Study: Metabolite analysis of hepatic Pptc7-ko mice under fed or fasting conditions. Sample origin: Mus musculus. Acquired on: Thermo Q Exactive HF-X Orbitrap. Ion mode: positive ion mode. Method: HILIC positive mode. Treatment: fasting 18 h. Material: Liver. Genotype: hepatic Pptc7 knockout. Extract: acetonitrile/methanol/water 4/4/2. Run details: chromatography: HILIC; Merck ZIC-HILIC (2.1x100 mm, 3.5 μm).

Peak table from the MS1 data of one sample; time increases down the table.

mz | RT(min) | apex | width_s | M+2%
100.0635 | 23.41 | 2.3e6 | 27 | -
72.0688 | 23.41 | 1.1e6 | 28 | -
124.0619 | 23.41 | 4.1e5 | 15 | -
101.0601 | 23.41 | 4.7e5 | 21 | -
100.0397 | 23.42 | 2.2e6 | 12 | -
124.0144 | 23.42 | 3.4e5 | 10 | -
123.1510 | 23.42 | 2.4e5 | 9 | -
178.1086 | 23.43 | 2.4e6 | 35 | -
123.9993 | 23.43 | 8.3e5 | 3 | -
95.0563 | 23.43 | 7.0e5 | 7 | -
124.1598 | 23.43 | 3.7e5 | 6 | -
221.1030 | 23.43 | 3.4e5 | 16 | -
123.3850 | 23.43 | 2.9e5 | 9 | -
124.1765 | 23.44 | 2.6e6 | 8 | -
123.1678 | 23.44 | 1.8e6 | 10 | -
82.1012 | 23.44 | 6.1e5 | 10 | -
123.9965 | 23.45 | 2.6e6 | 16 | -
122.9899 | 23.45 | 1.9e6 | 13 | -
82.0045 | 23.45 | 6.5e5 | 13 | -
123.0558 | 23.47 | 9.2e5 | 10 | -
126.0938 | 23.47 | 6.7e5 | 6 | -
123.1044 | 23.48 | 3.1e5 | 13 | -
113.0963 | 23.49 | 2.4e5 | 45 | -
124.4261 | 23.50 | 7.6e5 | 9 | -
123.4143 | 23.50 | 5.4e5 | 9 | -
122.9924 | 23.52 | 7.9e5 | 4 | -
95.0860 | 23.52 | 6.5e5 | 96 | -
132.0556 | 23.55 | 2.9e6 | 21 | -
123.0077 | 23.55 | 2.9e5 | 10 | -
83.0501 | 23.56 | 7.6e5 | 14 | -
122.7453 | 23.56 | 5.2e5 | 3 | -
148.0743 | 23.57 | 2.4e5 | 16 | -
122.0714 | 23.58 | 1.1e6 | 2 | -
97.0765 | 23.58 | 1.1e6 | 3 | -
80.0375 | 23.58 | 5.6e5 | 12 | -
106.0403 | 23.58 | 5.5e5 | 4 | -
173.0821 | 23.58 | 2.9e5 | 9 | -
111.0919 | 23.58 | 2.8e5 | 4 | -
200.0928 | 23.58 | 2.7e5 | 10 | -
121.0764 | 23.58 | 2.3e5 | 11 | -
174.0900 | 23.58 | 2.3e5 | 49 | -
123.1680 | 23.59 | 1.8e6 | 2 | -
124.1768 | 23.59 | 1.7e6 | 2 | -
123.9963 | 23.59 | 8.7e5 | 3 | -
82.1013 | 23.59 | 6.2e5 | 2 | -
79.0422 | 23.59 | 2.4e5 | 12 | -
124.1126 | 23.60 | 2.8e5 | 7 | -
126.0937 | 23.64 | 5.4e5 | 7 | -
124.1124 | 23.70 | 2.5e5 | 12 | -
126.0938 | 23.73 | 5.2e5 | 5 | -
123.1043 | 23.75 | 2.6e5 | 12 | -
74.0607 | 23.76 | 5.0e5 | 70 | -
83.0609 | 23.77 | 2.3e6 | 12 | -
84.0562 | 23.77 | 1.1e6 | 29 | -
97.0765 | 23.77 | 7.7e5 | 3 | -
175.0977 | 23.77 | 4.1e5 | 5 | -
123.4143 | 23.78 | 6.0e5 | 4 | -
122.7456 | 23.78 | 5.9e5 | 4 | -
124.4261 | 23.78 | 5.4e5 | 4 | -
123.7491 | 23.78 | 5.3e5 | 4 | -
106.0403 | 23.78 | 2.8e5 | 7 | -
122.9901 | 23.80 | 9.4e5 | 8 | -
98.0479 | 23.81 | 3.0e6 | 10 | -
99.0557 | 23.81 | 2.9e6 | 18 | -
124.1774 | 23.81 | 9.0e5 | 4 | -
83.0501 | 23.82 | 7.1e5 | 9 | -
126.0938 | 23.82 | 4.9e5 | 6 | -
82.0046 | 23.84 | 3.7e5 | 9 | -
124.1761 | 23.87 | 8.4e5 | 7 | -
114.0553 | 23.87 | 7.6e5 | 72 | -
123.0555 | 23.87 | 6.3e5 | 6 | -
96.0687 | 23.88 | 4.8e5 | 4 | -
100.0397 | 23.89 | 1.6e6 | 12 | -
123.1170 | 23.91 | 3.0e5 | 64 | -
123.9969 | 23.92 | 8.3e5 | 18 | -
148.0867 | 23.92 | 4.5e5 | 12 | -
123.0557 | 23.93 | 5.7e5 | 7 | -
100.0636 | 23.94 | 1.3e6 | 3 | -
124.0141 | 23.95 | 3.0e5 | 11 | -
123.0074 | 23.96 | 3.9e5 | 9 | -
122.9902 | 23.97 | 9.2e5 | 3 | -
124.1593 | 23.97 | 3.0e5 | 24 | -
96.0687 | 24.00 | 6.3e5 | 2 | -
98.0479 | 24.03 | 2.1e6 | 4 | -
126.0937 | 24.03 | 6.3e5 | 3 | -
122.9900 | 24.04 | 8.4e5 | 5 | -
83.0861 | 24.04 | 3.0e5 | 38 | -
99.0557 | 24.05 | 2.4e6 | 8 | -
123.1505 | 24.05 | 2.3e5 | 32 | -
123.9988 | 24.06 | 3.7e5 | 7 | -
123.7492 | 24.06 | 3.5e5 | 10 | -
126.0937 | 24.08 | 5.8e5 | 3 | -
123.0557 | 24.11 | 5.5e5 | 6 | -
126.0938 | 24.11 | 5.1e5 | 6 | -
84.0562 | 24.12 | 1.2e6 | 30 | -
123.9964 | 24.13 | 1.0e6 | 4 | -
124.1124 | 24.13 | 3.2e5 | 18 | -
123.1677 | 24.15 | 2.0e6 | 4 | -
122.9900 | 24.15 | 1.8e6 | 4 | -
124.1764 | 24.15 | 1.7e6 | 4 | -
